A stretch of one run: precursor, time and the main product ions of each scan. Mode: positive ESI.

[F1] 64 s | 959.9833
#Peak m/z  Int.
135.0508  759
650.0792  815
797.6960  741
804.8052  1000
823.2757  722
829.0474  982
833.1840  834
872.6924  778
893.4560  759
947.4402  797

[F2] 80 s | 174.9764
#Peak m/z  Int.
97.9940  497
98.9903  102
106.9992  779
116.0039  816
117.0009  93
134.9784  111
137.0005  493
137.9974  202
146.0067  1000
147.0044  195

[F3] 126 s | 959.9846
#Peak m/z  Int.
321.2430  800
450.3511  873
487.3029  946
619.7430  855
679.1782  873
717.6417  818
730.6713  928
804.0771  709
869.6679  1000
911.7095  800

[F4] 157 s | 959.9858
#Peak m/z  Int.
439.0193  750
651.3621  700
724.6839  1000
742.9918  684
793.0470  867
837.5536  684
843.0457  816
867.6770  733
896.7049  834
957.9789  767

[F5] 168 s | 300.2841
#Peak m/z  Int.
162.9771  1000
165.7914  667
191.0698  644
219.1018  828
220.9276  954
238.0780  667
240.9858  770
257.2542  724
262.9076  632
263.7268  655

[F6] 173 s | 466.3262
#Peak m/z  Int.
200.1534  135
209.1302  141
337.2502  219
389.2365  116
412.2848  1000
413.2901  408
430.2949  500
431.2958  310
448.3098  225
449.3174  135

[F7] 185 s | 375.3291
#Peak m/z  Int.
135.0459  67
157.1060  67
192.1054  88
201.8526  70
211.1030  78
259.0846  68
270.2424  1000
271.2452  217
272.2401  62
373.2391  64

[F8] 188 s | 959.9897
#Peak m/z  Int.
218.8116  895
226.9490  737
227.1110  737
481.2144  860
782.9131  842
798.7287  877
810.7423  772
811.9101  754
834.3199  1000
877.6595  807

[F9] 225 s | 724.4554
#Peak m/z  Int.
292.9931  60
371.2581  59
418.8861  55
436.7042  55
437.1920  1000
438.1914  290
439.1953  101
440.8311  61
512.8902  60
620.8374  56

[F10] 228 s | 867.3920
#Peak m/z  Int.
310.2320  69
378.9203  48
453.1676  1000
454.1710  339
454.3401  50
455.1663  201
712.8927  57
722.9869  51
816.7547  59
823.7596  45

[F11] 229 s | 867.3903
#Peak m/z  Int.
407.4628  112
453.1634  1000
453.2312  76
454.1684  447
455.1720  126
704.2847  78
744.7567  105
789.6217  78
792.9358  78
818.2062  99

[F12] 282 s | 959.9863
#Peak m/z  Int.
359.1491  721
620.9661  706
756.8563  677
845.6481  677
847.1940  779
851.8751  721
852.8454  706
879.3998  824
898.7623  721
918.0280  1000

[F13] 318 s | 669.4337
#Peak m/z  Int.
155.0694  1000
175.9484  797
194.9233  780
199.0937  966
243.1166  847
272.1577  813
470.7975  729
558.8506  915
666.4785  797
667.1398  780

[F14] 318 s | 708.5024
#Peak m/z  Int.
108.0829  785
200.9570  723
233.1910  1000
243.1197  831
272.9495  677
377.8782  739
405.8684  754
429.2246  770
629.7838  708
630.8430  723

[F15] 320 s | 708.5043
#Peak m/z  Int.
135.1128  359
175.0969  382
233.1877  351
304.0294  397
409.2473  473
430.1158  351
650.8432  397
664.7929  351
695.1022  382
708.5110  1000

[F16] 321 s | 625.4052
#Peak m/z  Int.
120.9847  529
171.1379  481
186.0875  471
200.1061  471
220.9391  519
226.9495  1000
486.8659  606
516.7638  500
532.3196  538
582.0407  519

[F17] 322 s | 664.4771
#Peak m/z  Int.
121.0658  938
226.9491  854
327.1979  980
354.9261  854
456.8732  896
482.9273  896
566.7690  958
570.7511  854
574.8282  875
661.0533  1000

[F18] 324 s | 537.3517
#Peak m/z  Int.
240.8910  1000
288.1498  919
400.8529  878
439.0651  852
453.0061  649
472.8429  676
490.8511  811
491.8681  649
498.5014  703
507.5181  865

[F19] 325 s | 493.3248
#Peak m/z  Int.
174.0294  948
176.0251  663
222.9699  676
230.1137  676
243.1229  714
288.9227  1000
351.1154  676
383.1618  701
401.1611  871
424.1823  909

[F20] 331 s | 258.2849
#Peak m/z  Int.
94.9754  82
113.9645  87
143.9939  105
174.9891  82
195.1348  85
237.1006  97
251.9494  84
255.9294  100
256.2972  112
258.2814  1000

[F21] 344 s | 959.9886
#Peak m/z  Int.
158.9646  938
362.9375  657
379.1637  703
522.2338  734
597.7344  657
662.7470  719
804.7400  657
829.8466  734
852.2976  734
884.3389  1000

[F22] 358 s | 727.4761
#Peak m/z  Int.
132.9909  733
158.9649  683
451.1741  783
468.8185  717
477.7589  700
502.0544  683
559.9343  750
631.7393  767
655.3708  717
666.7145  1000

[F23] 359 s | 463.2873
#Peak m/z  Int.
110.0410  543
155.0979  1000
214.9199  592
236.0663  582
240.1197  573
401.2361  553
419.1744  864
460.2709  951
460.7658  835
461.2879  728

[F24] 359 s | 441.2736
#Peak m/z  Int.
121.0616  880
209.1215  450
307.1682  630
345.1640  510
371.1579  1000
372.1718  440
430.2820  520
438.2612  500
438.7488  470
439.3326  660

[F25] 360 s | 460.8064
#Peak m/z  Int.
128.9711  836
165.0896  672
173.0964  836
177.1097  1000
199.1256  791
247.2024  657
331.1809  672
364.9316  687
365.1448  702
377.0750  657

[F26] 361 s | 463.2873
#Peak m/z  Int.
109.8906  578
133.0872  511
165.0898  726
244.9719  571
298.1042  533
389.2102  830
452.7858  548
460.2710  1000
460.7690  689
461.2838  578

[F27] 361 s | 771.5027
#Peak m/z  Int.
135.0528  980
158.9622  1000
204.9633  980
259.1294  940
262.0948  880
371.1594  940
437.1988  1000
573.0925  920
733.3993  940
769.1805  900

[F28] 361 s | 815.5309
#Peak m/z  Int.
132.9908  979
150.9781  875
573.3354  958
618.7410  958
618.8549  833
726.6886  1000
737.9821  938
748.7581  917
749.9621  938
755.5861  896

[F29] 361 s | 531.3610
#Peak m/z  Int.
398.9266  298
399.9767  369
419.1708  312
468.1290  468
474.8138  319
483.4258  340
512.7815  404
529.3193  1000
529.4402  319
529.8137  532

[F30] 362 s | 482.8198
#Peak m/z  Int.
122.0620  579
311.1989  737
374.1508  631
383.2362  619
404.1628  816
411.2310  553
427.2237  566
441.7713  553
451.2245  553
481.1507  1000

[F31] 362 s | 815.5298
#Peak m/z  Int.
90.9860  679
226.9501  1000
256.9206  679
325.9320  679
620.6487  616
665.2096  769
703.9143  616
722.7672  616
733.7662  782
762.9072  679

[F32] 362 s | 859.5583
#Peak m/z  Int.
209.1184  1000
218.9176  684
226.9535  800
373.1739  817
564.7573  883
601.2485  883
621.8739  967
660.9664  700
661.0585  983
769.1974  883

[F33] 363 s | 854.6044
#Peak m/z  Int.
135.0506  695
177.1122  746
226.9461  627
297.1739  678
371.1697  763
376.8543  746
485.3050  712
756.8233  644
761.6324  678
837.5673  1000

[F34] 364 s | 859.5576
#Peak m/z  Int.
133.9889  862
226.9569  879
262.1079  879
335.1948  810
569.1646  1000
772.1869  931
781.2218  948
790.1807  896
804.2507  828
857.7405  862

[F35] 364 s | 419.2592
#Peak m/z  Int.
139.0297  617
184.1113  617
264.8861  704
295.1945  630
350.8951  605
376.2000  728
394.9186  630
416.2435  1000
416.7458  926
417.2317  617

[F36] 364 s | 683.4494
#Peak m/z  Int.
77.0137  965
135.0021  772
226.9612  807
248.2140  860
271.1447  789
398.9033  913
427.9032  825
440.7434  789
662.4719  1000
676.3897  825

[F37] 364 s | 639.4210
#Peak m/z  Int.
226.9560  746
288.9162  780
292.8705  780
370.9591  746
371.1668  797
375.2049  831
463.2765  898
515.8104  915
542.7573  780
557.4931  1000

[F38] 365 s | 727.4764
#Peak m/z  Int.
164.0431  622
596.3491  744
604.8647  573
631.8488  683
641.3876  1000
642.3048  573
644.7352  598
710.3702  683
723.3715  586
724.5165  902

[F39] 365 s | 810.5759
#Peak m/z  Int.
133.0872  830
135.0898  849
149.0994  868
175.1470  830
226.9489  887
247.2079  1000
292.2541  982
293.2469  887
597.7739  944
744.8423  849

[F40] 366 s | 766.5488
#Peak m/z  Int.
121.0658  1000
125.0950  773
226.9549  697
301.2185  712
382.8661  682
533.8729  758
567.3706  773
710.9008  1000
735.1680  773
763.4509  712

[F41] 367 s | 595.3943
#Peak m/z  Int.
199.0911  898
218.0790  837
271.1476  919
318.1143  837
324.8906  980
331.1730  898
414.9682  1000
438.5270  1000
482.8089  858
484.8882  919

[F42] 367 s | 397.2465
#Peak m/z  Int.
185.0790  326
226.0922  298
227.9934  326
243.1168  333
249.0106  319
251.0827  326
324.9301  312
394.2267  801
394.7325  1000
395.2366  631

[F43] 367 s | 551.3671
#Peak m/z  Int.
170.0929  608
216.0851  635
288.9238  594
373.0620  622
411.9818  729
418.8977  662
419.9003  1000
438.2562  649
479.3169  743
542.9280  581

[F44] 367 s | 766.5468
#Peak m/z  Int.
147.0777  1000
177.1147  644
177.1332  667
226.9458  551
265.1611  689
291.2376  598
499.8267  551
660.5514  598
677.6988  598
692.7592  574

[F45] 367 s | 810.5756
#Peak m/z  Int.
133.0849  979
158.9620  875
226.9477  875
430.9213  917
444.2551  917
462.2826  1000
675.2971  917
736.3284  1000
738.7119  875
759.2554  875

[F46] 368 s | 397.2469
#Peak m/z  Int.
179.9119  559
226.9489  473
251.0845  581
263.8536  527
301.1408  516
344.9083  484
350.2362  655
372.7163  699
394.2268  1000
394.7299  495

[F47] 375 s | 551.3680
#Peak m/z  Int.
127.0345  236
186.0803  185
188.0626  226
199.0985  302
200.1012  228
215.0893  231
218.0731  208
287.1387  272
465.2468  1000
479.2579  178

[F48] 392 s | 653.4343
#Peak m/z  Int.
274.8965  614
275.1110  586
312.8829  557
337.0992  571
343.2177  600
394.1553  600
486.8362  600
587.3199  528
650.4550  543
651.4235  1000

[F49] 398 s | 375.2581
#Peak m/z  Int.
61.9608  369
141.0713  390
157.0858  369
256.0978  362
256.9329  489
277.1610  326
332.2309  1000
335.1990  560
342.2226  411
373.1530  624

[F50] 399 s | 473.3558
#Peak m/z  Int.
287.8611  818
347.1995  891
351.1190  800
361.8577  1000
399.1090  928
412.0097  1000
429.1834  800
470.2775  928
470.7778  800
471.7825  982

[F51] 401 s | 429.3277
#Peak m/z  Int.
124.9482  278
231.8440  284
293.9679  308
298.1352  296
348.7295  278
363.8978  272
397.2391  343
404.1988  272
426.2582  1000
426.7676  485

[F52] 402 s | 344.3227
#Peak m/z  Int.
106.0855  1000
185.0871  132
212.8675  157
249.1582  147
253.9654  132
283.2635  498
288.2903  135
311.8346  160
326.3018  191
342.2666  273

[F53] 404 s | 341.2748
#Peak m/z  Int.
106.0865  1000
106.1201  478
109.1032  426
154.8216  365
231.0805  417
278.9162  365
282.2780  391
283.2596  661
292.7198  487
301.1385  356

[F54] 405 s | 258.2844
#Peak m/z  Int.
107.0879  659
122.0551  597
128.0772  536
180.9863  622
207.1827  561
218.0904  744
223.0767  561
238.0909  585
240.2728  549
256.3015  1000

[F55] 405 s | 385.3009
#Peak m/z  Int.
95.0877  980
113.0928  780
186.9270  1000
209.1121  780
265.1412  780
268.9560  980
270.3269  780
367.2722  940
383.1809  820
383.2865  800

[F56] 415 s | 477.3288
#Peak m/z  Int.
121.0657  912
308.8264  895
342.8819  860
347.0847  737
367.8296  1000
398.6520  824
417.1560  789
422.9274  842
434.8463  842
475.3262  824

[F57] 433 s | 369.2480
#Peak m/z  Int.
140.0522  848
144.1038  966
198.9087  899
268.8783  830
274.1678  949
285.2238  796
291.2005  865
314.9210  848
332.1845  882
367.1129  1000

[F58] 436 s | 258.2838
#Peak m/z  Int.
113.0613  263
143.9986  251
148.9966  275
157.0885  287
175.1155  323
175.9539  263
177.1280  251
203.1269  317
250.9364  251
256.2574  1000

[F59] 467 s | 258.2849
#Peak m/z  Int.
121.1029  302
125.0036  315
140.1462  268
173.1247  315
178.9866  322
184.9787  275
214.9138  295
255.0320  275
256.1933  275
256.2639  1000

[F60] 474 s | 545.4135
#Peak m/z  Int.
189.0719  543
226.9501  1000
301.8505  741
361.8501  543
362.9412  506
406.8472  630
493.2011  556
498.9901  642
512.3303  531
542.2646  556

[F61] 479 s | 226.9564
#Peak m/z  Int.
97.1148  691
98.0959  585
113.9623  489
122.0793  542
129.1494  489
130.9992  564
163.9366  1000
184.1190  596
186.9514  766
187.0854  596

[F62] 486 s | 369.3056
#Peak m/z  Int.
147.0838  318
154.0775  318
212.9113  324
266.1831  365
267.1711  365
284.9080  392
314.6809  365
327.2239  473
328.2344  1000
345.1377  372

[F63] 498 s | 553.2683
#Peak m/z  Int.
226.9457  1000
249.1329  939
327.2118  939
330.9954  919
379.3086  919
480.9867  898
492.8698  939
524.7700  857
550.3304  857
551.5122  857

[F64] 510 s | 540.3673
#Peak m/z  Int.
232.1226  427
243.1570  521
314.0735  521
366.1711  436
417.2430  710
501.5096  470
507.4892  445
537.6044  445
538.3541  419
538.3912  1000

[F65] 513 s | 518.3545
#Peak m/z  Int.
189.1077  477
220.9450  578
226.9496  614
258.9083  550
351.2760  596
498.9951  514
503.0844  514
515.3758  1000
516.3646  927
516.3980  780

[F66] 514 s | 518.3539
#Peak m/z  Int.
210.1207  142
226.9568  227
232.1346  156
395.2261  236
407.8232  153
462.0125  179
509.3660  185
515.3871  1000
515.8525  159
516.3872  435

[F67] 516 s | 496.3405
#Peak m/z  Int.
158.9634  142
226.9510  220
320.2227  75
362.9273  70
365.7145  84
430.8923  93
465.3212  70
494.2955  68
494.3337  68
494.5654  1000

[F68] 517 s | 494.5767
#Peak m/z  Int.
144.0770  395
158.9674  439
210.1096  579
226.9522  825
270.3219  684
288.9247  1000
381.3026  430
401.4111  395
460.7952  412
485.8490  614

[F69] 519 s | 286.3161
#Peak m/z  Int.
93.0727  249
93.1092  243
212.2439  321
214.8992  243
220.9316  481
227.1080  309
231.2172  370
238.9583  298
268.2982  392
284.2918  1000

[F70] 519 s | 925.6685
#Peak m/z  Int.
90.9746  86
565.9565  91
586.8235  109
601.8440  91
855.8293  93
922.0145  1000
922.1207  103
923.0184  151
923.1320  90
924.0163  103

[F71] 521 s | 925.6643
#Peak m/z  Int.
426.1382  76
505.1621  75
517.7595  76
555.2859  92
648.4189  76
702.8632  88
790.0016  125
922.0109  1000
923.0043  263
924.0178  86

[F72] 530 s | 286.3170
#Peak m/z  Int.
149.0306  43
220.9335  53
268.2968  50
284.2943  1000

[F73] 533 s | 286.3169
#Peak m/z  Int.
107.1231  123
126.1299  144
195.1708  126
216.9402  144
220.9331  411
233.8907  144
251.1317  129
280.1077  126
283.2641  121
284.2935  1000

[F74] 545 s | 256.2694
#Peak m/z  Int.
98.0940  474
112.9745  412
126.9605  509
140.1416  447
157.8626  482
168.9218  395
206.1074  482
237.1557  500
238.1988  561
238.2547  1000

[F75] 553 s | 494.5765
#Peak m/z  Int.
207.9977  454
226.9515  916
238.9431  472
242.2825  491
253.3066  472
288.9186  1000
356.9041  454
428.8506  666
453.8838  454
492.3464  528

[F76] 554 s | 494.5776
#Peak m/z  Int.
226.9480  489
255.7320  289
288.9218  1000
345.6887  311
356.9076  294
357.1528  289
381.3083  383
382.2901  394
385.2296  300
492.5461  466

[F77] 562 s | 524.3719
#Peak m/z  Int.
133.1124  85
185.1277  78
334.2258  88
360.2319  75
430.9129  76
453.1709  81
474.2153  79
483.2286  75
490.1611  81
522.5954  1000

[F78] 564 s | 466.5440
#Peak m/z  Int.
135.0434  1000
226.9527  804
233.0725  754
243.2842  754
285.8253  853
318.9132  771
325.8847  853
350.7090  754
460.2050  754
464.7458  754

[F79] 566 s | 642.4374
#Peak m/z  Int.
133.0825  388
156.1394  381
226.9536  655
279.8246  410
318.8991  360
545.7927  482
577.1008  374
631.9283  360
639.9360  1000
640.4427  863

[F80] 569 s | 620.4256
#Peak m/z  Int.
133.0898  529
177.1098  540
210.1214  517
226.9540  850
235.1316  701
279.9718  575
345.1678  506
537.1114  552
609.3919  598
618.4027  1000

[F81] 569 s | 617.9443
#Peak m/z  Int.
90.9747  481
158.9676  1000
208.1471  537
306.8893  454
336.8659  509
548.8391  491
584.3441  417
598.9726  481
615.3918  472
616.3929  444

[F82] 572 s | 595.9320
#Peak m/z  Int.
262.9275  852
265.1649  945
331.1882  741
420.8029  778
430.9122  704
460.9067  889
490.7484  759
551.9344  778
588.9232  963
593.8693  1000

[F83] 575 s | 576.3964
#Peak m/z  Int.
158.9603  213
188.1022  168
248.0948  186
255.1502  186
308.8865  168
442.8640  254
573.9100  323
574.4108  1000
574.4995  220
574.5587  182

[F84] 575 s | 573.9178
#Peak m/z  Int.
135.0900  437
226.9582  412
297.3182  395
303.9051  386
404.9117  428
439.7580  378
540.8535  454
546.0216  412
565.4067  471
573.9142  1000

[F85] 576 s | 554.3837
#Peak m/z  Int.
144.0775  384
226.9526  542
342.1898  421
402.2925  384
513.9133  384
538.5043  466
543.3736  526
551.8990  1000
552.1674  436
552.3994  1000

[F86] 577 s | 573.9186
#Peak m/z  Int.
235.1373  505
439.1484  476
441.8802  427
506.8547  427
507.3024  485
537.3181  505
565.3989  767
565.8935  505
571.4091  553
573.9246  1000

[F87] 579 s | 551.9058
#Peak m/z  Int.
144.0774  552
158.9597  736
179.1146  575
188.1073  529
256.1585  632
276.1549  644
306.9026  540
336.2518  586
424.3038  609
551.9078  1000

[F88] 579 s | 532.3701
#Peak m/z  Int.
90.9802  543
210.1151  586
226.9472  724
395.2263  517
395.7289  690
521.8683  957
529.3712  724
529.8737  750
530.3885  1000
530.5206  621

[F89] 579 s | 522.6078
#Peak m/z  Int.
133.0848  521
154.1539  493
177.1093  634
188.1100  803
252.8755  564
254.8859  507
317.2097  704
320.8674  1000
454.9774  493
520.5850  662

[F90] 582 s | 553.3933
#Peak m/z  Int.
352.8951  541
417.2296  647
488.2818  671
533.3443  694
542.3905  647
544.3807  635
550.5832  1000
550.6271  600
550.9164  718
551.1110  741

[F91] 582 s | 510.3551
#Peak m/z  Int.
242.2798  142
442.8721  144
459.2113  162
474.5147  181
477.2541  156
499.3421  153
499.8779  196
507.8812  162
508.3723  190
508.5743  1000

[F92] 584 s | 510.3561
#Peak m/z  Int.
226.9520  337
373.2094  109
383.3334  112
471.3422  122
495.9191  124
499.8604  192
500.3625  124
507.8675  188
508.5449  705
508.5795  1000

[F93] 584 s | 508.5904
#Peak m/z  Int.
195.1153  1000
210.1123  525
271.3181  505
284.2900  707
292.2200  535
298.1763  545
306.8875  676
333.2442  515
379.9355  555
392.1190  555

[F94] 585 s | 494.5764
#Peak m/z  Int.
133.0844  173
158.9698  287
226.9522  1000
270.3143  534
288.9233  257
362.9265  186
428.7344  215
430.9148  225
439.1588  192
488.3210  381

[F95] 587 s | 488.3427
#Peak m/z  Int.
210.1097  633
226.9513  826
277.1616  514
278.2460  495
331.2785  578
351.2005  807
477.3386  532
477.8429  1000
478.3769  495
486.4972  569

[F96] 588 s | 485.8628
#Peak m/z  Int.
181.9492  750
226.9538  653
236.9047  806
286.3073  639
343.1369  736
351.2088  778
477.8399  958
478.3358  1000
482.5288  972
483.8202  653

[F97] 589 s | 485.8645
#Peak m/z  Int.
151.1348  519
187.0827  454
199.1222  463
282.3207  361
419.2690  370
465.1544  417
477.3422  629
482.5396  1000
483.5385  694
484.3499  361

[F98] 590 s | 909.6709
#Peak m/z  Int.
158.9630  160
166.0758  145
226.9520  1000
430.9120  170
566.8844  198
634.8773  211
635.8849  168
702.8564  165
770.8420  190
838.8901  135

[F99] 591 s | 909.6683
#Peak m/z  Int.
226.9506  1000
233.1276  175
454.9312  175
499.8983  172
519.9041  183
634.8798  324
657.8029  155
702.8671  208
703.8575  203
770.8552  321

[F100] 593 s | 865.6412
#Peak m/z  Int.
226.9507  1000
378.9395  429
383.2402  447
406.1097  429
439.2153  429
465.2159  437
481.3629  447
524.8168  473
592.7911  482
729.7947  420

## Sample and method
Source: Cyanobacteria
Acquired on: maXis
Study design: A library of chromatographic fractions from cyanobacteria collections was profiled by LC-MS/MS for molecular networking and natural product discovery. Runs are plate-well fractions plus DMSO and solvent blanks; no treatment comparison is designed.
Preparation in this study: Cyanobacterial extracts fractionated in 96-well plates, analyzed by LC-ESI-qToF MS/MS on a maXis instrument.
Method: LC-ESI-qToF MS/MS, maXis
Title: Cyanobacteria
